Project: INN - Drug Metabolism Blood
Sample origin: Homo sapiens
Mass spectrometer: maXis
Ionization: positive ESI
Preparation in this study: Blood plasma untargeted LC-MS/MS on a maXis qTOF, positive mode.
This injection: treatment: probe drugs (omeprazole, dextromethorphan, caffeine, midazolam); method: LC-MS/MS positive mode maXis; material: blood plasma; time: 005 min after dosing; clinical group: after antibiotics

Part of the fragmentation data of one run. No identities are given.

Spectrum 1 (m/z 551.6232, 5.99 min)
551.625 1.00
273.096 0.22
533.453 0.20
192.901 0.19
284.819 0.16
282.826 0.15
115.964 0.13
427.396 0.13
478.712 0.13
342.839 0.13
257.222 0.13
503.317 0.12
346.777 0.11
377.223 0.11

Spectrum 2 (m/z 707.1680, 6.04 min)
707.167 1.00
357.062 0.10
373.097 0.07
190.899 0.04
336.922 0.03
420.758 0.03
449.128 0.03
475.653 0.03
300.075 0.03
662.783 0.03
191.897 0.02
705.553 0.02
282.814 0.02
447.119 0.02

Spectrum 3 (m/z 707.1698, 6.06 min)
707.170 1.00
373.107 0.07
301.060 0.05
267.007 0.05
355.074 0.05
371.104 0.05
445.133 0.05
286.024 0.04
190.909 0.04
215.143 0.03
431.090 0.03
447.145 0.03
541.256 0.03
447.113 0.03

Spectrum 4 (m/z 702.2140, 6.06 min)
371.102 1.00
355.068 0.77
223.065 0.35
281.050 0.35
224.068 0.34
297.089 0.31
359.034 0.30
341.020 0.28
356.069 0.28
364.784 0.26
429.087 0.26
634.811 0.23
301.062 0.22
644.008 0.21

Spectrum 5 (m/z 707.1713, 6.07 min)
707.166 1.00
190.903 0.05
431.082 0.05
481.198 0.04
80.948 0.04
283.064 0.03
705.090 0.03
137.058 0.03
623.436 0.03
347.286 0.03
511.380 0.03
169.046 0.03
280.863 0.03
331.239 0.03

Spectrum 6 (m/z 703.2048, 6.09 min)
355.069 1.00
371.101 0.90
341.027 0.61
429.094 0.48
486.666 0.40
380.947 0.39
303.242 0.31
231.067 0.30
445.108 0.30
284.818 0.29
299.080 0.28
347.840 0.27
537.062 0.27
447.912 0.26

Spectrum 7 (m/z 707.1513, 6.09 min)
419.164 1.00
302.821 0.95
355.069 0.95
643.971 0.92
446.691 0.90
495.216 0.82
705.483 0.82
184.889 0.77
326.836 0.77
469.742 0.77
670.916 0.77
206.891 0.74
526.748 0.74
285.008 0.69

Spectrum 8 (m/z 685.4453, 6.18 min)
685.439 1.00
226.954 0.12
620.945 0.12
321.860 0.12
192.908 0.11
316.030 0.11
418.700 0.11
90.976 0.11
400.867 0.10
446.710 0.10
352.813 0.09
683.343 0.09
137.010 0.09
342.769 0.09

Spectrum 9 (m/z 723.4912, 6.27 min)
685.435 1.00
686.440 0.44
687.445 0.13
607.390 0.08
663.447 0.07
190.906 0.05
496.271 0.05
551.333 0.05
218.918 0.04
495.267 0.04
552.331 0.03
688.446 0.03
207.104 0.02
158.963 0.02

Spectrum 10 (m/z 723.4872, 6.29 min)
685.435 1.00
686.439 0.39
663.463 0.12
607.389 0.07
664.457 0.04
495.270 0.03
496.271 0.03
665.487 0.03
439.202 0.02
383.141 0.02
687.429 0.02
687.464 0.02

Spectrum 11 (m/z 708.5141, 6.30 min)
663.454 1.00
708.519 0.64
607.383 0.63
664.445 0.38
495.270 0.26
82.945 0.20
551.331 0.18
191.906 0.16
216.920 0.16
443.423 0.14
608.399 0.14
326.333 0.13
500.972 0.13
144.108 0.12

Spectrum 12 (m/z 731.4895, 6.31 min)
686.434 1.00
687.443 0.66
688.441 0.44
592.527 0.18
685.426 0.15
415.237 0.15
687.385 0.15
683.563 0.12
285.077 0.11
284.805 0.09
412.764 0.09
594.284 0.09
535.932 0.09
452.738 0.08

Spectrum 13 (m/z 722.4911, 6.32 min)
685.437 1.00
686.437 0.23
663.452 0.16
551.333 0.09
664.450 0.06
495.262 0.04
607.386 0.04
608.390 0.03
687.439 0.03
665.466 0.02
439.203 0.02
552.344 0.02

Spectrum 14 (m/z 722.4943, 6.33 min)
685.435 1.00
686.441 0.26
551.323 0.10
663.449 0.10
495.267 0.07
607.385 0.07
664.467 0.05
82.945 0.04
439.198 0.03
608.390 0.03
690.927 0.03
399.007 0.02
687.443 0.02
553.919 0.02

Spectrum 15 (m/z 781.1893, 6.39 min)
781.191 1.00
402.729 0.25
124.086 0.21
200.863 0.11
663.466 0.11
372.123 0.11
416.668 0.11
147.065 0.10
411.044 0.10
235.089 0.09
373.107 0.09
531.496 0.09
503.783 0.09
520.658 0.09

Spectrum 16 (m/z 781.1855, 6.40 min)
781.186 1.00
373.098 0.08
357.070 0.05
372.096 0.05
358.075 0.05
223.066 0.04
446.722 0.04
371.099 0.04
299.068 0.03
352.807 0.03
448.126 0.03
184.074 0.03
356.068 0.03
362.795 0.03

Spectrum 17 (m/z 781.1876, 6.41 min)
781.185 1.00
371.095 0.13
372.090 0.06
356.073 0.05
344.771 0.05
778.239 0.05
284.820 0.05
449.176 0.05
450.785 0.05
206.892 0.05
299.078 0.05
491.012 0.05
216.923 0.04
391.930 0.04

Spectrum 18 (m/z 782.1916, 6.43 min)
782.190 1.00
374.090 0.07
546.669 0.06
342.778 0.06
373.099 0.06
372.100 0.05
146.057 0.05
722.544 0.05
520.150 0.05
164.928 0.05
299.073 0.05
382.750 0.05
707.561 0.04
277.147 0.04

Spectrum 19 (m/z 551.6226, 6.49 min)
352.854 1.00
548.752 0.94
187.857 0.89
281.298 0.80
216.919 0.74
184.893 0.72
284.805 0.70
456.671 0.70
480.796 0.70
366.047 0.67
340.796 0.61
221.198 0.59
336.771 0.59
300.021 0.57

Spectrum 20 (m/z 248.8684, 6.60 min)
124.088 1.00
80.949 0.25
189.116 0.19
148.090 0.18
206.143 0.18
165.115 0.13
83.061 0.10
82.944 0.09
125.092 0.08
201.982 0.08
247.166 0.07

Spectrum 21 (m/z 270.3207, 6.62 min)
270.317 1.00
186.226 0.16
98.984 0.05
208.213 0.03

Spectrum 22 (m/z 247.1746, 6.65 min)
124.088 1.00
125.088 0.13
80.948 0.10
148.087 0.05
189.117 0.05
126.093 0.03
206.143 0.03
165.111 0.02
124.002 0.02
166.119 0.02

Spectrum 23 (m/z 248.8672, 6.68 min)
124.088 1.00
80.947 0.33
125.090 0.31
247.165 0.21
165.113 0.20
190.116 0.18
206.142 0.13
207.141 0.10
148.089 0.08
247.088 0.06

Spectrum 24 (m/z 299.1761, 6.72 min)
256.918 1.00
90.979 0.58
115.076 0.58
184.886 0.58
162.909 0.50
193.065 0.44

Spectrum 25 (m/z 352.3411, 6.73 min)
329.324 1.00
127.089 0.14
97.102 0.08
350.110 0.07
262.875 0.07
78.043 0.07
251.277 0.07
311.315 0.07
129.110 0.06
75.029 0.06
330.318 0.06
80.947 0.06
269.069 0.06
94.033 0.06

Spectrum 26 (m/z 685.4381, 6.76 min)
685.439 1.00
190.896 0.08
118.095 0.05
187.994 0.05
344.774 0.05
683.426 0.04
313.990 0.04
351.108 0.04
643.184 0.04
526.716 0.04
529.680 0.04
132.991 0.04
80.948 0.04
195.081 0.04

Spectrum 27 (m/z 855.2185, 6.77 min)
190.904 1.00
371.104 0.78
520.824 0.78
355.071 0.62
805.829 0.62
167.042 0.57
269.143 0.57
421.882 0.57
513.331 0.56
546.387 0.54
373.095 0.53
559.529 0.53
345.779 0.51
553.798 0.51

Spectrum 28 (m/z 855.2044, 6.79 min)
855.205 1.00
355.070 0.26
371.101 0.18
447.120 0.17
356.076 0.12
299.085 0.10
373.094 0.10
431.097 0.09
361.032 0.08
158.966 0.07
851.503 0.07
344.927 0.06
374.120 0.06
232.012 0.06

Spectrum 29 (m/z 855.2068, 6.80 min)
855.202 1.00
355.077 0.31
445.121 0.24
372.098 0.23
371.103 0.22
357.071 0.11
223.065 0.11
224.072 0.10
429.085 0.09
689.201 0.07
430.087 0.07
286.008 0.07
579.125 0.07
853.523 0.07

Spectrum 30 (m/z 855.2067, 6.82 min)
855.208 1.00
355.072 0.14
299.067 0.10
371.104 0.09
335.094 0.08
447.135 0.08
390.805 0.07
470.727 0.07
519.143 0.07
373.097 0.07
356.061 0.06
431.095 0.06
526.724 0.06
206.878 0.06
